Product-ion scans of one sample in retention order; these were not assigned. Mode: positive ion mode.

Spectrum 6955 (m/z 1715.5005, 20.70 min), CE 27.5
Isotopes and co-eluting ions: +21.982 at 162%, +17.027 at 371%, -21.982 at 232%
mz,intensity
121.101,10
135.117,9
247.242,7
265.254,17
266.257,7
523.474,15
524.481,10
570.549,42
571.553,43
572.554,13
599.504,9
601.521,80
602.524,100
603.532,84
604.540,53
605.543,20
834.759,9
903.746,53

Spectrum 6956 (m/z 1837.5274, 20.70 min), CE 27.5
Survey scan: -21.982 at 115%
mz,intensity
603.538,9
623.506,15
625.520,19
647.501,9
651.539,13
673.522,16
675.527,9
901.870,9
905.763,27
929.754,47
930.764,71
931.764,15
955.775,100
955.952,12
956.776,15
980.783,16
981.798,21
1281.566,9

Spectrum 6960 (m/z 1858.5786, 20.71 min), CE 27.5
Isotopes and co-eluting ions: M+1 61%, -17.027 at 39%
mz,intensity
139.487,16
140.488,19
203.179,29
337.276,37
394.291,27
574.455,29
577.521,43
603.540,100
905.763,36
906.771,71
1254.451,39
1360.028,33

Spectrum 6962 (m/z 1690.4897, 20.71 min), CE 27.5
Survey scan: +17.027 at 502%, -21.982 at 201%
mz,intensity
123.117,14
265.253,17
523.475,33
524.481,27
570.549,64
571.552,78
572.555,57
575.505,64
576.509,85
577.517,100
578.522,81
579.526,44
601.520,46
602.525,71
603.531,47
604.533,22
833.749,32
879.745,79

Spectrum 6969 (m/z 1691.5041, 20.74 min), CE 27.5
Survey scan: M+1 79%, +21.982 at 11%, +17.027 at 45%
mz,intensity
570.549,5
575.506,5
577.519,7
592.532,7
597.489,9
599.505,7
601.520,6
623.503,11
834.756,31
879.744,100
880.740,4

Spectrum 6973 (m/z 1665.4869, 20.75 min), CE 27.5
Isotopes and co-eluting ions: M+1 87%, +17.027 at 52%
mz,intensity
155.675,5
193.658,4
254.330,5
305.374,5
393.578,5
489.231,6
570.551,10
575.507,11
592.540,7
597.489,12
834.753,50
853.728,100
1284.840,7

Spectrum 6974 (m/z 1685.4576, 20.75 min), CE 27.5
mz,intensity
523.474,22
551.506,12
569.547,42
570.552,18
573.487,10
575.505,71
576.509,14
577.519,58
597.489,23
598.493,12
599.505,10
601.521,78
827.716,32
828.724,20
853.729,100
854.732,62
879.738,71
880.748,57

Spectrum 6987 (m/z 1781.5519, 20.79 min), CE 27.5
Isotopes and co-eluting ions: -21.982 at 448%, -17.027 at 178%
mz,intensity
135.117,9
203.180,12
239.238,9
263.238,7
265.252,14
287.238,6
295.243,6
337.275,9
339.290,14
341.306,9
575.506,36
577.520,100
601.521,42
603.537,43
623.508,6
625.525,12
627.537,7
651.537,21

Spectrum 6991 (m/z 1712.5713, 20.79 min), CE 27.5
mz,intensity
523.474,9
570.550,21
575.505,11
576.508,11
577.522,7
597.488,18
598.491,17
599.499,15
601.520,47
603.535,24
623.502,9
624.505,10
853.728,44
854.732,69
855.735,30
879.743,62
880.748,100
881.751,38

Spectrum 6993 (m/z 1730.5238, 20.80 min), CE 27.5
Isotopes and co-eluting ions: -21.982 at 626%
mz,intensity
121.637,14
140.589,15
158.352,13
172.433,16
207.705,16
231.956,16
568.454,26
575.506,100
577.522,95
601.518,99
731.802,25

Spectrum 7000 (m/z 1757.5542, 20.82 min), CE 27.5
mz,intensity
121.102,9
123.117,8
135.117,8
149.133,6
263.238,13
265.254,13
339.290,6
575.506,45
576.509,14
577.521,45
578.524,13
599.506,18
600.508,5
601.521,100
602.524,35
603.536,61
604.540,20
627.537,5

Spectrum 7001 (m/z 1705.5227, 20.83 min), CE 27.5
mz,intensity
121.102,5
123.117,7
135.117,4
137.133,4
149.133,4
239.238,10
263.237,8
265.254,7
313.274,5
549.490,7
551.505,28
552.509,9
575.506,100
576.509,39
577.522,47
578.524,18
601.521,45
602.524,19

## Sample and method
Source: Mus musculus
Mass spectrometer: Thermo Q Exactive Orbitrap
Run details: medium: high-fat diet; treatment: dimethyl fumarate; material: blood plasma; diet: HFD; chromatography: Reversed phase; Thermo Acclaim C30 (150 x 2.1mm,3um); sample source: Plasma
Dataset: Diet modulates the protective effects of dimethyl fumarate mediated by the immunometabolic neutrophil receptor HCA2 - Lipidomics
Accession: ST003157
